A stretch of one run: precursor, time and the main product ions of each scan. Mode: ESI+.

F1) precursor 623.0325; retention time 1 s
623.032,100%
540.006,93%
477.988,39%
558.017,34%
475.993,24%
393.968,24%
455.988,18%
541.007,15%
415.973,15%
413.975,15%
331.956,12%
289.944,7%
351.962,7%
353.959,6%

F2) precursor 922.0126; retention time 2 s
922.018,100%
677.922,3%
301.147,3%
454.893,3%
658.754,3%

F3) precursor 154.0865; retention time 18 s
95.060,100%
135.052,27%
112.086,19%
109.077,18%
96.065,15%
107.047,14%
107.062,13%
95.033,6%
136.057,6%
135.076,6%
123.054,5%
152.092,5%
124.099,5%
97.032,5%

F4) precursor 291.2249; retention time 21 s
160.134,100%
132.101,14%
101.058,10%
128.104,10%
161.135,8%
145.136,5%
158.084,5%
173.086,5%
158.117,5%
141.067,4%
163.105,4%
145.117,4%
154.083,4%
159.080,4%

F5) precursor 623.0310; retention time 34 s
540.005,100%
623.033,95%
477.990,37%
558.015,30%
475.993,24%
393.970,23%
455.985,22%
413.976,15%
415.972,15%
331.952,14%
351.961,10%
289.938,9%
269.936,9%
559.030,8%

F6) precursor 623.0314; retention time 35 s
540.005,100%
623.032,87%
477.985,39%
558.019,30%
393.973,29%
475.995,19%
455.989,19%
331.953,17%
413.973,16%
351.953,12%
415.974,11%
540.998,10%
269.938,9%
457.984,8%

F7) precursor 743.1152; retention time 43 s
622.030,100%
105.069,16%
122.097,12%
623.025,10%
540.007,7%
624.039,3%
123.102,3%

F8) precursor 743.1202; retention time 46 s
622.028,100%
105.071,23%
623.000,16%
122.096,13%
623.031,11%
540.012,6%
621.878,5%
624.041,5%
138.049,4%
400.063,4%
122.060,3%
469.099,3%
241.088,3%
654.180,3%

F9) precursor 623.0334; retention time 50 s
623.032,100%
540.006,86%
477.989,38%
558.017,29%
455.988,22%
393.971,22%
475.995,19%
415.971,14%
413.976,14%
541.010,12%
331.953,11%
289.944,8%
351.959,7%
290.929,6%

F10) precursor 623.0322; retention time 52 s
540.006,100%
623.031,93%
477.990,43%
558.019,32%
475.993,26%
393.973,21%
455.986,21%
331.956,16%
413.976,16%
415.974,15%
541.013,14%
290.928,7%
289.940,7%
457.984,7%

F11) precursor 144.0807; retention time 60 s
144.078,100%
115.054,84%
117.056,68%
103.053,23%
128.050,22%
116.062,22%
118.068,18%
142.067,18%
104.063,7%
126.052,7%

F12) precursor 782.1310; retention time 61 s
144.080,100%
622.028,15%
130.065,14%
161.107,11%
145.082,8%
621.984,6%
143.070,3%
623.017,3%
162.115,2%

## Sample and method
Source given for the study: animalia
Mass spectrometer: maXis
Preparation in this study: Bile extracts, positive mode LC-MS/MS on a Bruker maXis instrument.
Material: bile
Method: positive mode LC-MS/MS, maXis
Data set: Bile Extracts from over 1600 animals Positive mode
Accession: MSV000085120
